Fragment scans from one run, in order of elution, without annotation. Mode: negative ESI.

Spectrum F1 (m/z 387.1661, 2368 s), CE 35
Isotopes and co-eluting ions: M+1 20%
# peak_mz;height
369.240;0.23
351.027;0.05
341.228;0.28
279.202;0.06
225.066;0.27
207.204;0.40
178.844;0.06
163.116;1.00
160.912;0.05
112.929;0.07

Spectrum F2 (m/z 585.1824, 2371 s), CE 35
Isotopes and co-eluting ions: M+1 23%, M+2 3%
# peak_mz;height
541.432;0.04
423.132;1.00
254.179;0.06
253.146;0.12
239.007;0.22
225.139;0.22
197.081;0.40
195.077;0.08
182.074;0.05

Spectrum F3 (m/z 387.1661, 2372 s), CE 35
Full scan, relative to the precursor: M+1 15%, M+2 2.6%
# peak_mz;height
369.340;0.32
343.179;0.05
341.264;0.31
225.181;0.12
209.135;0.05
207.140;0.35
163.015;1.00
142.974;0.06
131.022;0.05
118.987;0.07

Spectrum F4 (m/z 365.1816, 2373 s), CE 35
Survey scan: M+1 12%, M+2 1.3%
# peak_mz;height
245.237;0.08
203.114;1.00
199.194;0.05
157.127;0.05

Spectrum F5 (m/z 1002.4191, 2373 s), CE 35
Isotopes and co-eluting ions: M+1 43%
# peak_mz;height
984.351;1.00
967.426;0.10
966.380;0.31
949.440;0.04

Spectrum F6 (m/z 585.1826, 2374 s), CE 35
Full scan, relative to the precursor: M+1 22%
# peak_mz;height
541.427;0.04
539.204;0.04
465.088;0.07
423.070;1.00
253.097;0.08
239.036;0.37
225.089;0.41
211.091;0.05
197.019;0.51
195.097;0.18

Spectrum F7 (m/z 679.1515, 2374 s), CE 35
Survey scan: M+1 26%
# peak_mz;height
662.413;0.13
661.248;0.56
657.174;0.15
655.705;0.10
648.461;0.22
647.692;0.44
635.311;0.11
634.459;0.21
633.152;0.40
629.205;0.13
619.285;0.40
614.008;0.19
612.875;0.24
599.701;0.09
597.275;0.14
589.101;0.11
587.239;0.14
581.068;0.10
569.232;0.14
517.097;0.14
475.148;0.14
473.358;0.28
439.676;0.11
437.320;0.13
431.255;0.36
415.417;0.10
356.248;0.10
335.165;1.00

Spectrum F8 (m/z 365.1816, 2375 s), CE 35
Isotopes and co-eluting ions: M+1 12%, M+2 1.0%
# peak_mz;height
245.248;0.06
203.196;1.00
199.183;0.07
157.121;0.04

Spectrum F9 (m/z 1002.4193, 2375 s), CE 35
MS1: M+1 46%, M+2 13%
# peak_mz;height
984.404;1.00
967.473;0.11
966.419;0.27
949.298;0.04

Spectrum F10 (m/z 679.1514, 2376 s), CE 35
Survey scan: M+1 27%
# peak_mz;height
661.390;1.00
660.361;0.37
648.383;0.34
647.499;0.13
646.105;0.12
643.363;0.09
634.860;0.58
633.211;0.22
632.589;0.20
629.537;0.08
619.445;0.25
611.352;0.15
593.707;0.11
582.952;0.12
572.050;0.09
564.463;0.11
557.381;0.08
510.247;0.24
497.241;0.13
493.362;0.10
477.373;0.17
473.337;0.17
449.061;0.12
431.307;0.49
416.401;0.10
415.654;0.17
335.285;0.72
320.150;0.25

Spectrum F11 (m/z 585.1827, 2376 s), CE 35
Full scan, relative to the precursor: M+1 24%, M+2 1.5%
# peak_mz;height
541.410;0.15
465.071;0.05
423.198;1.00
254.053;0.14
253.094;0.27
239.063;0.20
225.175;0.30
197.050;0.38
195.128;0.13
181.918;0.05

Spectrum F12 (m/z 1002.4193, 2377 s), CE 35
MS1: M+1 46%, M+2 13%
# peak_mz;height
985.382;1.00
984.408;0.65
968.487;0.13
967.420;0.39
966.423;0.17
950.440;0.04

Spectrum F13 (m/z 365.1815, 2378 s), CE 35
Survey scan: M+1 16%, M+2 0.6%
# peak_mz;height
245.168;0.07
203.092;1.00
199.126;0.06
157.090;0.04

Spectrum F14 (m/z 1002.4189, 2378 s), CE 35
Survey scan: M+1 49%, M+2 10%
# peak_mz;height
984.386;1.00
967.461;0.11
966.387;0.28
949.432;0.05

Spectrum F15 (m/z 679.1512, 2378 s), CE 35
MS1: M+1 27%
# peak_mz;height
661.320;1.00
660.486;0.28
659.872;0.53
649.469;0.21
647.546;0.43
641.193;0.28
635.467;0.96
634.335;0.40
633.056;0.83
626.003;0.33
619.162;0.32
617.255;0.23
593.462;0.16
567.732;0.32
556.486;0.16
549.417;0.35
547.401;0.30
517.217;0.45
499.131;0.32
496.764;0.23
431.281;0.96
385.061;0.23
362.412;0.15
335.281;0.81
328.198;0.39
273.324;0.31
252.963;0.49
249.217;0.30

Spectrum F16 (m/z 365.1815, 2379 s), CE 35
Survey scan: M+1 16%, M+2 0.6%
# peak_mz;height
245.128;0.07
204.106;0.18
203.128;1.00
199.135;0.07
157.161;0.05

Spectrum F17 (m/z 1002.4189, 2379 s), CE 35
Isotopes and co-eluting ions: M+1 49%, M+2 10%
# peak_mz;height
985.482;1.00
984.405;0.37
968.413;0.08
967.401;0.39
966.471;0.13

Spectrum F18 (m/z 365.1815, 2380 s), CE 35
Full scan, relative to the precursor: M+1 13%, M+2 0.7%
# peak_mz;height
246.199;0.05
245.086;0.08
204.112;0.42
203.142;1.00
199.107;0.06
157.047;0.04

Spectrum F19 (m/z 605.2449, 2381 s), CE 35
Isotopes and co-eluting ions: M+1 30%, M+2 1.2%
# peak_mz;height
587.418;0.18
574.179;0.08
569.035;0.08
562.324;0.04
561.391;1.00
560.791;0.07
559.319;0.16
545.529;0.05
540.849;0.04
516.794;0.05
513.216;0.04
471.254;0.06
461.238;0.08
460.221;0.06
457.557;0.05
447.492;0.05
425.249;0.05
311.038;0.05

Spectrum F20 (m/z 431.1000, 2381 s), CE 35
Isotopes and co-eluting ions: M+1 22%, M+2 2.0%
# peak_mz;height
389.311;0.05
388.265;0.07
371.109;0.04
311.148;0.07
269.062;0.61
268.043;1.00

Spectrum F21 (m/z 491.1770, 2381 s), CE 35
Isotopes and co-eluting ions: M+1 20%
# peak_mz;height
474.261;0.06
473.230;0.86
455.282;0.53
447.092;0.04
445.258;0.06
431.230;0.63
429.241;0.64
411.181;0.04
315.288;0.46
267.095;1.00
249.107;0.42
223.212;0.05
197.222;0.04
179.079;0.06

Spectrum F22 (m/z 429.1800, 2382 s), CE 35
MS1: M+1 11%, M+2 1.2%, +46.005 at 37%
# peak_mz;height
387.299;1.00
369.194;0.56
225.167;0.08
163.099;0.28

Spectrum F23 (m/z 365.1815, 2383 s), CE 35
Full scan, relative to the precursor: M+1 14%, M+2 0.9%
# peak_mz;height
245.127;0.08
204.136;0.15
203.131;1.00
199.124;0.06

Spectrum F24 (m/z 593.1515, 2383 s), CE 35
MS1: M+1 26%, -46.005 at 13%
# peak_mz;height
547.012;1.00
546.364;0.13
293.098;0.05
253.062;0.60

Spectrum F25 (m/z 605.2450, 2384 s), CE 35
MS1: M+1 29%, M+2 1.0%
# peak_mz;height
588.268;0.06
587.323;0.49
583.615;0.05
581.347;0.10
575.506;0.08
568.791;0.08
563.295;0.09
561.183;1.00
559.590;0.04
558.950;0.04
556.515;0.07
543.190;0.07
531.409;0.04
522.964;0.09
517.124;0.15
516.324;0.04
506.836;0.07
461.374;0.06
389.106;0.04
370.291;0.05
326.338;0.06

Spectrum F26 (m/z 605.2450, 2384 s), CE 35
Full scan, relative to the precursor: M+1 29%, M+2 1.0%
# peak_mz;height
588.281;0.06
563.399;0.94
562.522;0.08
561.178;1.00
519.341;0.08
445.027;0.04
283.105;0.06
253.120;0.07

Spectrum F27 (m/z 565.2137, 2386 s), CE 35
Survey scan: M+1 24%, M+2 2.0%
# peak_mz;height
547.269;0.15
519.342;0.04
403.192;1.00
385.243;0.34
343.237;0.25
341.220;0.12
313.156;0.12
283.289;0.06
241.110;0.68
223.201;0.05
197.151;0.27

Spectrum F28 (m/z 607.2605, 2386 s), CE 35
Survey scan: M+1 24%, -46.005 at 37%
# peak_mz;height
589.445;0.07
588.267;0.13
563.401;1.00
562.563;0.14
561.119;0.96
519.312;0.10
501.245;0.09
463.308;0.06
253.023;0.05

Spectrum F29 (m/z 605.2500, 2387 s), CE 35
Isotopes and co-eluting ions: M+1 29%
# peak_mz;height
588.382;0.11
587.236;1.00
577.900;0.05
574.345;0.08
573.163;0.07
569.448;0.05
561.283;0.71
559.125;0.17
556.983;0.04
556.351;0.07
543.290;0.04
519.282;0.05
517.387;0.09
515.212;0.05
514.139;0.05
503.195;0.08
472.157;0.05
461.401;0.07
456.909;0.04
448.240;0.05
419.404;0.05
418.718;0.10
389.246;0.05
358.341;0.04

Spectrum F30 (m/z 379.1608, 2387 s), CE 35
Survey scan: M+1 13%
# peak_mz;height
361.302;0.47
360.146;0.11
358.930;0.09
343.093;0.08
341.175;0.14
335.297;0.22
332.953;0.25
319.072;0.19
316.998;0.68
305.085;0.11
293.366;0.06
291.253;0.06
285.069;0.07
283.002;0.07
277.001;0.69
259.193;0.11
235.130;0.31
231.184;0.06
217.115;0.32
213.076;0.05
200.982;0.05
199.162;0.05
161.110;0.16
142.877;0.20
125.075;1.00

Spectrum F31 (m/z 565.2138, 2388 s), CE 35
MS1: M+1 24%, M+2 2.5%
# peak_mz;height
547.342;0.19
522.413;0.06
421.308;0.05
403.198;1.00
385.227;0.54
343.115;0.28
341.172;0.21
320.291;0.05
313.105;0.19
283.113;0.12
241.120;0.95
223.075;0.06
197.133;0.34

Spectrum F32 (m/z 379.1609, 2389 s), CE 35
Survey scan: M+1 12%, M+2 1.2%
# peak_mz;height
361.242;0.20
344.274;0.14
343.150;0.23
334.970;0.05
333.110;0.13
323.153;0.05
319.242;0.20
317.076;0.66
305.172;0.12
289.333;0.12
276.957;1.00
259.087;0.22
235.223;0.36
217.143;0.39
213.101;0.04
210.090;0.06
209.068;0.04
199.222;0.08
161.066;0.06
142.817;0.28
124.988;0.60

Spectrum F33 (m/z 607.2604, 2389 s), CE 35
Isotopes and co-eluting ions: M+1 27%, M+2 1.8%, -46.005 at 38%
# peak_mz;height
588.434;0.21
563.410;0.89
562.363;0.07
561.251;1.00
560.550;0.08
519.281;0.11
501.226;0.07
463.276;0.09
283.144;0.06
253.086;0.08

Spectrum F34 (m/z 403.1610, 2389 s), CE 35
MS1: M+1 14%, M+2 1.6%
# peak_mz;height
357.156;0.24
343.209;0.08
241.143;1.00
197.076;0.14

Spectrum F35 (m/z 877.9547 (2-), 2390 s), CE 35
# peak_mz;height
1011.499;0.05
981.538;0.08
863.120;1.00
854.337;0.10
848.170;0.10
738.512;0.11
726.446;0.13

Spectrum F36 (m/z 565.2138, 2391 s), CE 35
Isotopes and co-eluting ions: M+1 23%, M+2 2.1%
# peak_mz;height
547.100;0.19
522.332;0.07
519.379;0.07
403.281;1.00
385.159;0.47
343.191;0.20
341.149;0.14
313.121;0.13
283.175;0.11
241.065;0.82
223.106;0.09
197.063;0.32

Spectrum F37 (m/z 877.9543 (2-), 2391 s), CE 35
# peak_mz;height
1011.530;0.07
982.603;0.05
981.535;0.11
863.689;1.00
863.040;0.75
855.187;0.04
854.275;0.08
848.261;0.18
738.676;0.20
727.526;0.06
726.429;0.19

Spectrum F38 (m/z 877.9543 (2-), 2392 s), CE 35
# peak_mz;height
1011.513;0.05
981.564;0.08
863.177;1.00
854.296;0.08
848.129;0.11
738.492;0.10
726.456;0.13

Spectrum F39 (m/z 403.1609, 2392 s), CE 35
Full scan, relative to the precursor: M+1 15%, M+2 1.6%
# peak_mz;height
357.211;0.14
343.183;0.05
241.087;1.00
197.130;0.13

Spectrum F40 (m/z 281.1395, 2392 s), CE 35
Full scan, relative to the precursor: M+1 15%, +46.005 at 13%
# peak_mz;height
237.130;1.00
219.218;0.06
207.169;0.23
201.155;0.10
189.055;0.15
171.142;0.55
153.052;0.05
145.163;0.07
122.999;0.43

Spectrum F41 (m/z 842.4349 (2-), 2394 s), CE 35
# peak_mz;height
1011.500;0.05
981.568;0.08
827.684;1.00
821.689;0.04
818.812;0.07
812.534;0.05
703.133;0.11
655.405;0.10

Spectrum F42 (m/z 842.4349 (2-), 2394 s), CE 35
# peak_mz;height
827.803;1.00
818.838;0.05
812.823;0.06
703.163;0.09
655.458;0.11

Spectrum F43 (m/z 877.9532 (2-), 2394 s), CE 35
# peak_mz;height
1011.470;0.06
981.545;0.08
863.132;1.00
854.255;0.10
848.172;0.10
738.443;0.09
726.463;0.14

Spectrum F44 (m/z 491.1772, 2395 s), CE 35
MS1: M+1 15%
# peak_mz;height
473.307;0.95
455.143;0.08
447.414;0.04
431.227;0.52
429.241;0.72
349.174;0.04
315.161;0.47
267.085;1.00
249.048;0.38
241.193;0.06
223.076;0.06
197.103;0.06
179.162;0.05

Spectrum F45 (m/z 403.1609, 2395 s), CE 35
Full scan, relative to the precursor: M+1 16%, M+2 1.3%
# peak_mz;height
357.239;0.06
343.192;0.04
241.140;1.00
197.144;0.15

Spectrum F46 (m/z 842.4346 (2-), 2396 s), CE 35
# peak_mz;height
981.558;0.05
827.811;1.00
812.775;0.08
703.181;0.10
655.434;0.10

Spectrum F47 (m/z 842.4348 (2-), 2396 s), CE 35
# peak_mz;height
1011.507;0.04
981.584;0.07
827.630;1.00
818.753;0.05
812.534;0.06
703.069;0.10
655.454;0.10

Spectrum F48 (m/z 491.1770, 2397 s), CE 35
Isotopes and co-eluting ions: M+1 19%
# peak_mz;height
473.212;0.81
431.177;0.54
429.305;0.59
315.189;0.34
267.159;1.00
249.157;0.26
241.186;0.07
223.129;0.07

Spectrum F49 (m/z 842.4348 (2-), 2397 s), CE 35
# peak_mz;height
981.510;0.05
828.636;0.25
827.789;1.00
818.832;0.04
813.204;0.05
703.200;0.10
655.392;0.12

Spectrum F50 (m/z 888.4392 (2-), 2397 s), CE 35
# peak_mz;height
871.593;0.44
870.370;1.00
867.132;0.81
866.314;0.15
864.692;0.20
861.641;0.08
852.696;0.57
850.084;0.17
848.934;0.16
844.198;0.16
825.922;0.21
804.275;0.15
746.535;0.21
743.991;0.33
714.481;0.13
708.495;0.10
685.731;0.29
673.677;0.07
660.235;0.19
640.550;0.11
623.215;0.27
606.283;0.28
588.098;0.09
582.495;0.09
515.215;0.13
502.479;0.07
500.248;0.15
383.077;0.15

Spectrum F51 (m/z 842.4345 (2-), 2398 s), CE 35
# peak_mz;height
1011.460;0.04
981.575;0.07
827.617;1.00
821.701;0.05
818.782;0.05
812.518;0.06
703.084;0.09
655.512;0.11

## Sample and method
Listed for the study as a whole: food metagenome, blank sample
Acquired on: LTQ-FT (Thermo Fisher Scientific)
This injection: organism: food metagenome; food: Tofu
Title: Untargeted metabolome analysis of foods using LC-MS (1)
